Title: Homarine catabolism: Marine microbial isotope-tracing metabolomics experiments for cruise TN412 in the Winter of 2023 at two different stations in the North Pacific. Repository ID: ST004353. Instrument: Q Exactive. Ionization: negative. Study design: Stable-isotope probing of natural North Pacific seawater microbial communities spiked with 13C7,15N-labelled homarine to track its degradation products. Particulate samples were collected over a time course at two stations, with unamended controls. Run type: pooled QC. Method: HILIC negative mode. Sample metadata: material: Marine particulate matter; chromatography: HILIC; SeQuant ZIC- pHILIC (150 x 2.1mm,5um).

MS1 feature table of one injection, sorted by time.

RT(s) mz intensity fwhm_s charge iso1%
495 209.969 9.1e4 21 - -
495 125.990 7.3e4 24 - -
495 186.965 7.2e4 20 - -
495 266.089 4.4e4 8 - -
496 107.036 3.6e5 5 - -
496 214.081 1.4e5 15 - -
497 162.041 1.2e5 16 - -
497 184.007 5.3e4 33 - -
499 189.078 1.4e5 4 - -
501 61.001 1.8e5 5 - -
502 139.016 2.7e5 11 - -
502 126.995 6.6e4 23 - -
504 267.074 1.3e5 14 - -
504 109.005 6.2e4 10 - -
504 61.027 5.9e4 25 - -
504 212.236 5.2e4 17 - -
505 135.970 7.2e4 35 - -
505 211.912 6.0e4 37 - -
507 87.044 2.8e5 21 - -
507 170.996 8.0e4 46 - -
508 79.956 2.0e5 24 - -
508 135.030 1.2e5 12 - -
508 174.078 1.1e5 8 - -
508 76.990 4.5e4 8 - -
509 110.035 4.6e5 6 - -
509 111.055 4.2e5 4 - -
509 122.035 3.9e5 5 - -
509 147.067 3.5e5 6 - -
509 90.009 3.4e5 4 - -
509 65.997 3.1e5 6 - -
509 108.019 2.8e5 4 - -
509 96.056 2.5e5 6 - -
509 146.071 2.5e5 5 - -
509 93.008 2.4e5 4 - -
509 121.040 2.3e5 5 - -
509 116.024 2.2e5 7 - -
509 69.008 1.9e5 9 - -
509 198.078 1.9e5 6 - -
509 89.013 1.9e5 9 - -
509 76.987 1.7e5 15 - -
509 99.019 1.6e5 20 - -
509 114.019 1.6e5 15 - -
509 190.073 1.5e5 6 - -
509 135.055 1.5e5 5 - -
509 161.083 1.4e5 4 - -
509 107.037 1.1e5 7 - -
509 120.019 9.1e4 7 - -
509 121.059 8.2e4 13 - -
509 96.044 6.7e4 16 - -
509 100.003 5.6e4 20 - -
509 119.048 4.8e4 7 - -
512 61.017 4.1e5 6 - -
512 61.027 6.4e4 25 - -
513 123.067 7.9e4 21 - -
514 76.969 4.4e5 74 - -
514 61.001 1.7e5 10 - -
514 146.965 1.2e5 34 - -
514 409.867 4.6e4 6 - -
515 74.990 4.9e4 23 - -
516 187.073 5.8e4 14 - -
516 212.017 5.3e4 72 - -
516 212.876 4.8e4 26 - -
516 211.278 4.5e4 11 - -
516 73.016 4.4e4 9 - -
517 76.987 1.8e5 4 - -
518 61.036 7.8e4 18 - -
519 124.051 4.7e5 7 - -
519 90.009 4.5e5 8 - -
519 95.024 4.2e5 9 - -
519 162.067 4.2e5 8 - -
519 108.019 3.9e5 6 - -
519 186.078 3.7e5 8 - -
519 177.078 3.7e5 6 - -
519 173.083 3.6e5 4 - -
519 202.073 3.5e5 4 - -
519 179.057 3.5e5 6 - -
519 119.024 3.4e5 4 - -
519 189.078 3.4e5 7 - -
519 200.094 3.3e5 4 - -
519 146.071 3.3e5 8 - -
519 172.062 3.2e5 7 - -
519 138.066 3.2e5 8 - -
519 149.046 3.1e5 8 - -
519 61.017 3.1e5 4 - -
519 108.056 3.1e5 7 - -
519 133.040 3.1e5 4 - -
519 198.078 2.9e5 6 - -
519 440.861 2.8e5 4 - -
519 134.071 2.7e5 8 - -
519 161.046 2.6e5 6 - -
519 97.040 2.5e5 9 - -
519 160.051 2.4e5 8 - -
519 268.925 2.4e5 4 - -
519 146.035 2.3e5 6 - -
519 187.062 2.2e5 7 - -
519 67.029 2.2e5 13 - -
519 201.078 2.1e5 4 - -
519 173.046 2.1e5 6 - -
519 190.073 2.0e5 10 - -
519 225.089 2.0e5 4 - -
519 160.062 2.0e5 4 - -
519 125.035 1.9e5 8 - -
519 180.958 1.9e5 5 - -
519 135.055 1.9e5 6 - -
519 216.089 1.8e5 7 - -
519 111.019 1.8e5 6 - -
519 367.882 1.8e5 4 - -
519 246.930 1.8e5 4 - -
519 185.083 1.7e5 5 - -
519 178.062 1.7e5 7 - -
519 506.832 1.7e5 5 - -
519 191.093 1.7e5 6 - -
519 94.040 1.7e5 5 - -
519 164.082 1.7e5 6 - -
519 164.046 1.7e5 6 - -
519 174.067 1.6e5 7 - -
519 158.046 1.5e5 5 - -
519 104.024 1.4e5 9 - -
519 188.057 1.4e5 8 - -
519 150.030 1.4e5 7 - -
519 201.089 1.4e5 5 - -
519 184.967 1.4e5 6 - -
519 96.959 1.4e5 7 - -
519 151.062 1.3e5 5 - -
519 94.004 1.3e5 7 - -
519 174.078 1.2e5 8 - -
519 140.977 1.2e5 6 - -
519 193.073 1.2e5 7 - -
519 98.035 1.2e5 22 - -
519 139.050 1.2e5 6 - -
519 176.082 1.2e5 4 - -
519 96.987 1.2e5 7 - -
519 228.089 1.2e5 8 - -
519 113.035 1.2e5 7 - -
519 188.094 1.1e5 11 - -
519 204.089 1.1e5 9 - -
519 145.983 1.1e5 4 - -
519 203.093 1.1e5 8 - -
519 138.030 1.1e5 4 - -
519 200.057 1.1e5 8 - -
519 178.073 1.0e5 4 - -
519 230.105 1.0e5 7 - -
519 117.045 1.0e5 8 - -
519 137.046 1.0e5 20 - -
519 241.084 1.0e5 7 - -
519 356.885 9.7e4 8 - -
519 211.074 9.7e4 11 - -
519 127.050 9.7e4 19 - -
519 140.046 9.4e4 17 - -
519 110.024 9.4e4 7 - -
519 95.060 9.4e4 8 - -
519 143.035 9.2e4 16 - -
519 147.030 9.1e4 5 - -
519 191.057 9.0e4 8 - -
519 243.100 9.0e4 16 - -
519 96.008 8.8e4 18 - -
519 199.062 8.7e4 7 - -
519 546.825 8.7e4 15 - -
519 172.051 8.6e4 7 - -
519 199.073 8.6e4 15 - -
519 205.073 8.5e4 7 - -
519 239.105 8.4e4 4 - -
519 154.061 8.4e4 7 - -
519 196.062 8.3e4 20 - -
519 151.050 8.3e4 6 - -
519 255.100 7.8e4 8 - -
519 222.915 7.7e4 17 - -
519 139.062 7.7e4 7 - -
519 115.029 7.6e4 22 - -
519 180.077 7.4e4 5 - -
519 242.105 7.2e4 11 - -
519 237.089 7.2e4 8 - -
519 93.045 7.1e4 10 - -
519 93.018 7.0e4 11 - -
519 352.895 6.7e4 7 - -
519 141.066 6.7e4 8 - -
519 146.045 6.6e4 16 - -
519 126.066 6.5e4 5 - -
519 158.035 6.2e4 6 - -
519 72.992 6.2e4 20 - -
519 312.012 6.1e4 40 - -
519 218.105 6.1e4 8 - -
519 389.871 6.0e4 35 - -
519 149.035 5.9e4 8 - -
519 112.051 5.7e4 7 - -
519 115.050 5.7e4 8 - -
519 250.921 5.3e4 26 - -
519 99.055 5.2e4 15 - -
519 291.895 5.2e4 8 - -
519 116.034 5.1e4 5 - -
519 72.008 4.9e4 29 - -
519 88.003 4.8e4 11 - -
519 155.036 4.7e4 12 - -
519 224.094 4.6e4 8 - -
520 85.040 5.0e4 14 - -
523 95.979 1.7e5 53 - -
524 77.968 4.9e4 18 - -
525 154.947 8.1e4 29 - -
527 180.052 9.3e4 13 - -
527 242.079 6.5e4 14 - -
527 303.903 6.0e4 34 - -
527 284.268 4.5e4 20 - -
529 116.928 1.7e5 164 - -
529 377.983 4.7e4 36 - -
530 109.005 6.1e4 17 - -
531 76.987 9.7e4 10 - -
531 194.906 6.0e4 33 - -
531 125.071 5.2e4 8 - -
531 143.035 5.0e4 6 - -
533 146.054 6.2e4 13 - -
534 336.889 8.2e4 12 - -
535 101.023 4.9e4 31 - -
535 211.912 5.2e4 5 - -
535 185.021 5.0e4 7 - -
537 61.017 4.1e5 8 - -
537 160.097 5.2e4 13 - -
537 283.638 4.6e4 302 - -
537 172.957 1.6e5 42 - -
537 61.027 5.3e4 8 - -
538 76.969 4.5e5 87 - -
540 61.004 5.3e4 10 - -
540 235.121 5.1e4 22 - -
541 90.009 4.9e5 7 - -
541 186.078 3.9e5 7 - -
541 144.056 3.2e5 8 - -
541 146.071 3.1e5 8 - -
541 107.024 3.0e5 8 - -
541 93.008 2.9e5 7 - -
541 96.056 2.8e5 6 - -
541 177.078 2.7e5 6 - -
541 121.040 2.5e5 8 - -
541 198.078 2.3e5 6 - -
541 160.051 2.1e5 7 - -
541 89.013 2.0e5 9 - -
541 185.083 1.9e5 8 - -
541 116.024 1.9e5 8 - -
541 135.055 1.6e5 9 - -
541 119.060 1.5e5 10 - -
541 183.067 1.5e5 8 - -
541 102.055 1.4e5 38 - -
541 161.083 1.4e5 8 - -
541 213.089 1.2e5 12 - -
541 152.046 1.2e5 9 - -
541 165.077 1.1e5 11 - -
541 164.082 1.1e5 6 - -
541 115.029 1.1e5 5 - -
541 228.089 1.1e5 10 - -
541 117.020 1.1e5 9 - -
541 239.105 9.7e4 6 - -
541 148.062 8.9e4 5 - -
541 196.063 8.7e4 6 - -
541 243.100 8.2e4 15 - -
541 135.030 8.1e4 12 - -
541 199.073 7.8e4 7 - -
541 159.030 7.8e4 15 - -
541 255.100 7.8e4 10 - -
541 140.046 7.7e4 20 - -
541 169.051 7.4e4 15 - -
541 176.046 7.2e4 7 - -
541 199.062 6.9e4 11 - -
541 229.084 6.6e4 7 - -
541 75.993 5.2e4 38 - -
541 85.040 5.0e4 6 - -
541 162.030 4.8e4 9 - -
541 269.116 4.6e4 8 - -
541 123.067 4.5e4 18 - -
542 150.066 4.8e5 8 - -
542 175.062 4.7e5 6 - -
542 162.067 3.7e5 8 - -
542 150.041 3.3e5 13 - -
542 138.066 2.9e5 5 - -
542 189.078 2.9e5 7 - -
542 172.062 2.7e5 7 - -
542 133.040 2.2e5 5 - -
542 134.071 2.1e5 6 - -
542 190.073 1.7e5 13 - -
542 67.029 1.7e5 10 - -
542 201.078 1.5e5 5 - -
542 216.089 1.5e5 9 - -
542 125.035 1.5e5 6 - -
542 111.019 1.4e5 7 - -
542 174.067 1.4e5 8 - -
542 176.082 9.5e4 10 - -
542 98.035 9.2e4 5 - -
542 137.046 9.1e4 7 - -
542 138.030 7.1e4 9 - -
542 93.045 6.6e4 8 - -
542 172.023 5.4e4 12 - -
543 200.094 3.9e5 5 - -
543 108.019 3.8e5 6 - -
543 95.024 3.7e5 8 - -
543 173.083 3.4e5 6 - -
543 202.073 2.9e5 6 - -
543 179.057 2.9e5 5 - -
543 180.958 2.7e5 5 - -
543 149.046 2.7e5 6 - -
543 108.056 2.6e5 7 - -
543 160.062 2.6e5 5 - -
543 161.046 2.5e5 6 - -
543 119.024 2.4e5 7 - -
543 144.975 2.3e5 14 - -
543 97.040 2.2e5 6 - -
543 137.035 2.2e5 6 - -
543 187.062 2.1e5 7 - -
543 178.062 2.0e5 5 - -
543 268.925 2.0e5 4 - -
543 84.019 2.0e5 5 - -
543 174.078 2.0e5 9 - -
543 225.089 1.9e5 8 - -
543 166.062 1.8e5 9 - -
543 184.062 1.8e5 7 - -
543 146.035 1.7e5 10 - -
543 151.062 1.6e5 9 - -
543 173.046 1.6e5 9 - -
543 246.930 1.6e5 9 - -
543 139.050 1.6e5 5 - -
543 94.040 1.5e5 5 - -
543 191.093 1.5e5 7 - -
543 203.093 1.4e5 6 - -
543 96.987 1.4e5 5 - -
543 162.078 1.3e5 10 - -
543 104.024 1.3e5 8 - -
543 164.046 1.3e5 8 - -
543 145.983 1.2e5 5 - -
543 188.057 1.2e5 10 - -
543 158.046 1.2e5 6 - -
543 178.073 1.1e5 8 - -
543 113.035 1.1e5 6 - -
543 215.105 1.1e5 6 - -
543 96.959 1.1e5 5 - -
543 193.073 1.0e5 6 - -
543 94.004 1.0e5 6 - -
543 127.050 1.0e5 5 - -
543 205.073 9.7e4 7 - -
543 214.109 9.6e4 8 - -
543 154.061 9.6e4 5 - -
543 232.084 9.5e4 6 - -
543 222.915 9.4e4 5 - -
543 191.057 9.3e4 7 - -
543 218.068 9.1e4 7 - -
543 184.967 9.0e4 8 - -
543 141.066 8.7e4 6 - -
543 312.902 8.7e4 12 - -
543 204.089 8.3e4 10 - -
543 201.089 7.8e4 5 - -
543 230.105 7.8e4 7 - -
543 112.039 7.5e4 7 - -
543 158.035 7.5e4 9 - -
543 139.062 7.4e4 6 - -
543 143.035 7.2e4 9 - -
543 108.032 7.1e4 8 - -
543 84.027 7.0e4 12 - -
543 218.105 6.8e4 5 - -
543 115.050 6.5e4 5 - -
543 227.105 6.4e4 6 - -
543 72.992 6.0e4 20 - -
543 149.082 5.9e4 7 - -
543 258.099 5.8e4 8 - -
543 283.907 5.7e4 34 - -
543 170.046 5.1e4 5 - -
543 164.057 5.0e4 5 - -
543 215.094 5.0e4 6 - -
543 168.077 4.9e4 7 - -
543 272.019 4.9e4 14 - -
543 112.051 4.6e4 5 - -
547 116.071 8.5e4 6 - -
548 96.976 1.3e5 137 - -
548 102.055 1.3e5 25 - -
548 211.912 5.2e4 9 - -
548 95.975 5.1e4 40 - -
554 163.896 1.5e5 9 - -
554 253.093 1.2e5 13 - -
554 222.915 4.7e4 5 - -
555 80.964 3.8e5 123 - -
555 165.894 1.1e5 8 - -
555 164.899 5.4e4 8 - -
557 226.873 7.8e4 30 - -
557 292.846 5.3e4 7 - -
558 303.682 1.3e5 29 - -
558 121.029 9.7e4 39 - -
559 61.027 9.0e4 22 - -
559 84.044 7.9e4 11 - -
559 184.007 4.5e4 10 - -
559 88.987 8.6e4 21 - -
560 151.025 1.9e5 24 - -
560 214.081 1.7e5 140 - -
560 288.790 1.1e5 21 - -
560 61.004 6.6e4 4 - -
561 87.044 3.1e5 119 - -
561 61.115 2.3e5 36 - -
561 211.912 5.4e4 11 - -
562 254.882 2.6e5 20 - -
562 115.075 2.2e5 75 - -
562 213.074 1.8e5 16 - -
562 152.995 1.3e5 12 - -
562 115.039 6.7e4 18 - -
563 286.731 1.6e5 19 - -
563 492.546 1.0e5 14 - -
563 390.637 9.2e4 12 - -
563 218.896 6.9e4 17 - -
